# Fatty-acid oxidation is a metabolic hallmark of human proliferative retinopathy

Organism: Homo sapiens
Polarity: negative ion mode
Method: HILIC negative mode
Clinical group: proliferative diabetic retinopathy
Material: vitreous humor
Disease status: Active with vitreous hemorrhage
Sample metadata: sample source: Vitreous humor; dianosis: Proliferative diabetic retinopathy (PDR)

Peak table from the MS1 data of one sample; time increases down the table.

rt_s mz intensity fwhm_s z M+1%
234 488.286 1.3e5 2 - -
234 280.979 1.0e6 4 - -
234 362.982 9.1e5 3 1 8
234 283.041 6.9e5 5 - -
234 211.020 4.6e5 3 - -
234 444.985 4.5e5 2 - -
234 256.532 3.4e5 2 - -
234 212.065 2.9e5 3 - -
234 320.972 2.9e5 2 - -
234 604.896 2.3e5 1 - -
234 512.312 2.2e5 2 - -
234 280.092 2.1e5 3 - -
234 489.281 1.8e5 1 - -
234 501.300 1.7e5 1 - -
234 316.115 1.6e5 2 - -
234 152.033 1.5e5 1 - -
234 231.063 1.5e5 3 - -
234 503.279 1.5e5 1 - -
234 241.069 1.4e5 2 - -
235 529.338 6.3e5 4 - -
235 365.045 5.2e5 3 - -
235 169.990 4.3e5 3 - -
235 160.999 3.3e5 3 - -
235 581.371 2.8e5 6 1 28
235 250.968 2.4e5 2 - -
235 395.055 2.4e5 2 - -
235 474.995 2.2e5 3 - -
235 526.988 2.1e5 2 - -
235 116.975 1.7e5 2 - -
235 529.050 1.6e5 3 - -
235 332.972 1.4e5 2 - -
235 515.323 1.6e6 3 1 22
235 555.356 9.3e5 4 1 31
235 129.017 7.4e5 3 - -
235 498.296 5.8e5 2 1 31
235 392.993 4.9e5 3 - -
235 310.989 4.9e5 4 - -
235 557.335 3.8e5 2 - -
235 583.350 3.2e5 2 - -
235 282.976 3.1e5 4 - -
235 538.328 2.8e5 1 - -
235 241.031 2.6e5 1 - -
235 584.382 2.5e5 2 - -
235 569.335 2.1e5 1 - -
235 473.265 1.9e5 2 - -
235 82.003 1.8e5 2 - -
235 689.416 1.6e5 2 - -
235 526.290 1.6e5 1 - -
235 198.976 8.1e5 4 - -
235 524.312 6.0e5 2 1 33
235 567.356 6.0e5 2 - -
235 425.066 5.1e5 1 - -
235 571.351 4.0e5 2 - -
235 472.281 3.5e5 1 - -
235 277.005 3.0e5 1 - -
235 522.296 2.9e5 2 - -
235 256.934 2.4e5 3 - -
235 263.020 1.7e5 3 - -
235 371.011 1.7e5 2 - -
235 528.308 1.6e5 1 - -
235 269.088 5.2e5 2 - -
235 368.948 2.2e5 3 - -
235 168.965 1.8e5 1 - -
235 102.957 1.5e5 2 - -
236 165.042 3.9e5 1 - -
236 338.938 2.9e5 3 - -
236 341.000 2.8e5 2 - -
236 312.986 2.5e5 2 - -
236 423.003 1.6e5 3 - -
236 232.925 1.0e6 1 - -
236 258.931 1.8e5 2 - -
236 340.935 1.7e5 3 - -
236 370.945 1.4e5 2 - -
236 144.067 7.3e5 2 - -
236 322.856 5.0e5 2 - -
236 264.897 4.0e5 3 - -
236 286.945 3.6e5 2 - -
236 226.924 2.0e5 1 - -
236 344.904 2.0e5 2 - -
236 374.914 1.9e5 2 - -
236 174.931 1.6e5 2 - -
236 138.056 1.6e5 4 - -
236 234.887 1.5e5 2 - -
237 228.986 4.4e5 3 - -
237 206.939 4.1e5 3 - -
237 262.900 4.0e5 3 - -
237 288.986 2.7e5 1 - -
237 318.952 2.6e5 3 - -
237 288.942 2.6e5 2 - -
237 249.024 2.5e5 1 - -
237 247.014 2.0e5 3 - -
237 346.901 1.9e5 2 - -
237 380.815 1.7e5 2 - -
237 78.919 1.5e6 3 - -
237 257.819 2.7e5 2 - -
237 163.025 1.9e5 2 - -
237 132.997 1.5e6 2 - -
237 195.811 6.6e5 4 - -
237 136.892 4.8e5 2 - -
237 320.859 3.8e5 2 - -
